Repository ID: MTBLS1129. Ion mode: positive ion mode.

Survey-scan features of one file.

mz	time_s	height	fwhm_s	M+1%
368.197	454	5.2e3	3	40
735.674	454	3.7e3	1	-
159.076	454	3.2e3	2	-
741.404	454	1.6e4	3	-
377.184	454	3.4e3	3	37
623.314	454	1.1e4	14	26
794.589	455	5.5e3	3	-
565.312	455	5.0e3	14	-
259.170	455	6.2e3	2	-
327.216	455	1.9e4	3	29
221.154	455	1.6e4	3	-
669.416	455	1.6e4	4	33
305.562	455	1.4e4	2	-
733.380	455	1.3e4	3	43
235.169	455	9.6e3	3	-
484.433	455	9.0e3	2	-
850.549	455	6.1e3	3	36
802.533	455	5.4e3	2	-
767.572	455	5.2e3	2	-
207.136	455	5.1e3	3	-
417.197	455	4.7e3	3	-
359.165	455	4.7e3	2	-
675.432	455	4.2e3	3	41
796.579	455	3.7e3	3	-
876.571	455	3.5e3	3	51
740.551	455	3.3e3	2	-
798.545	455	3.1e3	3	-
578.521	455	3.1e3	25	-
510.451	456	1.4e4	3	31
411.181	456	1.0e4	4	23
687.388	456	9.5e3	3	40
814.686	456	7.4e3	51	37
770.595	456	4.1e3	6	-
407.259	456	3.9e3	4	-
666.473	456	3.6e3	16	29
769.585	456	3.6e3	2	-
358.166	456	3.0e3	2	-
288.239	456	1.5e4	3	-
747.604	456	3.2e3	12	-
770.608	456	4.2e3	13	-
429.155	456	3.6e3	5	27
747.596	456	3.2e3	9	55
633.521	457	3.3e3	6	43
343.787	457	3.1e3	29	-
425.287	457	9.7e3	3	-
762.589	458	6.7e3	4	-
415.236	458	5.3e3	3	29
399.257	458	3.7e3	5	-
284.910	458	3.4e3	25	-
217.104	458	6.0e3	9	-
166.106	458	3.7e3	12	-
229.142	459	4.8e3	5	-
472.359	459	3.7e3	6	-
149.081	459	4.8e3	69	-
359.242	459	3.3e3	5	-
369.208	459	1.2e4	3	21
142.983	459	3.9e3	7	-
387.182	460	1.8e4	4	21
247.167	460	3.2e3	18	-
375.226	460	1.6e4	3	-
443.216	460	3.3e3	2	-
405.153	461	3.5e3	2	-
896.534	461	3.1e3	3	46
850.551	461	2.1e4	3	34
794.587	461	1.7e4	3	30
603.533	461	1.2e4	55	39
741.536	461	1.2e4	3	-
639.390	461	1.1e4	3	40
344.242	461	1.1e4	3	31
360.221	461	9.8e3	3	-
605.550	461	9.7e3	81	35
725.830	461	8.5e3	2	-
824.552	461	8.2e3	3	21
762.602	461	7.3e3	5	-
820.523	461	7.3e3	3	40
376.318	461	6.9e3	3	24
343.286	461	6.8e3	9	-
816.583	461	6.3e3	3	29
793.558	461	6.0e3	2	-
880.578	461	5.3e3	3	52
303.217	461	5.1e3	3	30
259.242	461	4.4e3	3	-
473.141	461	4.1e3	3	-
312.198	461	3.7e3	3	-
846.527	461	3.7e3	3	-
689.403	461	3.6e3	3	42
774.541	461	3.4e3	4	-
455.169	461	3.2e3	4	-
575.503	461	3.1e3	44	-
782.851	462	2.2e4	2	-
834.593	462	2.0e4	3	-
754.536	462	1.9e4	3	30
802.535	462	1.9e4	3	32
813.682	462	1.8e4	46	-
118.065	462	1.6e4	53	-
707.376	462	1.5e4	2	33
744.578	462	1.5e4	45	-
876.569	462	1.4e4	3	35
792.584	462	1.3e4	3	-
393.199	462	1.3e4	3	18
740.551	462	1.2e4	3	-
627.533	462	1.2e4	52	44
790.554	462	1.1e4	4	36
798.540	462	9.5e3	3	-
577.519	462	9.4e3	53	38
666.481	462	9.1e3	3	33
742.550	462	9.1e3	3	-
335.163	462	8.8e3	4	18
872.535	462	8.7e3	3	30
341.162	462	7.5e3	4	-
848.542	462	7.4e3	3	32
764.547	462	7.1e3	3	41
723.495	462	6.7e3	3	-
189.164	462	6.5e3	3	-
175.146	462	6.5e3	3	-
745.594	462	5.8e3	49	-
193.159	462	5.6e3	3	-
161.132	462	5.6e3	3	-
808.873	462	5.6e3	2	-
818.598	462	5.2e3	3	32
461.187	462	5.1e3	3	22
149.132	462	5.0e3	2	-
207.173	462	4.9e3	3	-
147.115	462	4.6e3	3	-
179.141	462	4.4e3	3	-
163.148	462	4.3e3	3	-
941.608	462	4.1e3	2	58
860.614	462	4.0e3	3	40
729.582	462	3.8e3	3	-
221.227	462	3.8e3	3	-
775.365	462	3.8e3	2	41
749.511	462	3.5e3	3	-
625.518	462	3.5e3	45	36
407.260	462	3.3e3	3	-
469.232	462	3.1e3	3	-
701.355	462	3.1e3	3	-
365.196	462	3.1e3	3	-
361.233	462	1.7e4	11	-
413.266	462	1.5e4	14	21
546.487	462	7.9e3	5	-
334.166	462	3.3e3	2	-
406.263	462	6.0e3	32	-
601.518	462	3.3e3	55	-
893.557	462	3.3e3	14	-
547.483	462	3.2e3	11	-
135.116	462	3.4e3	5	-
379.282	463	1.8e4	3	18
675.487	463	6.9e3	3	41
659.509	463	5.4e3	3	54
447.249	463	4.1e3	14	-
376.272	463	1.0e4	2	51
743.552	463	4.2e3	3	-
715.450	463	3.4e3	2	-
283.265	463	1.0e4	3	-
425.274	463	8.6e3	3	38
385.261	463	5.9e3	3	53
713.445	463	5.6e3	16	-
368.283	463	4.9e3	3	-
227.627	463	4.9e3	3	-
338.346	463	4.4e3	5	-
207.114	463	3.1e3	3	-
429.297	464	1.4e4	3	26
407.315	464	1.2e4	3	24
283.261	464	1.0e4	2	-
363.264	464	9.0e3	3	43
649.468	464	3.4e3	4	40
353.264	464	1.2e4	3	-
718.549	464	5.3e3	30	-
355.277	464	3.3e3	2	45
415.236	465	1.6e4	3	22
399.256	465	4.2e3	5	-
205.632	465	3.8e3	3	32
350.258	465	3.8e3	3	37
133.064	465	3.4e3	11	-
218.151	465	3.1e3	13	-
217.104	466	5.1e3	2	-
747.607	466	3.2e3	5	-
400.304	467	4.7e3	94	-
709.493	467	4.6e3	61	27
359.241	467	3.8e3	4	-
115.964	467	3.5e3	31	-
428.334	467	5.1e3	4	-
628.526	467	3.9e3	3	-
460.270	467	3.1e3	4	-
210.127	468	6.3e3	2	-
445.329	468	3.9e3	3	-
284.913	468	3.1e3	3	-
584.473	468	3.8e3	3	33
256.263	468	3.2e3	4	-
199.188	468	7.7e3	144	-
387.181	469	5.8e3	3	-
331.262	469	1.2e4	3	21
375.225	469	1.6e4	3	-
425.274	469	1.1e4	4	31
362.236	469	8.6e3	5	-
481.205	469	7.7e3	3	23
321.210	469	4.0e3	4	-
541.178	469	4.0e3	4	44
452.222	469	3.8e3	4	43
554.421	470	2.1e4	2	65
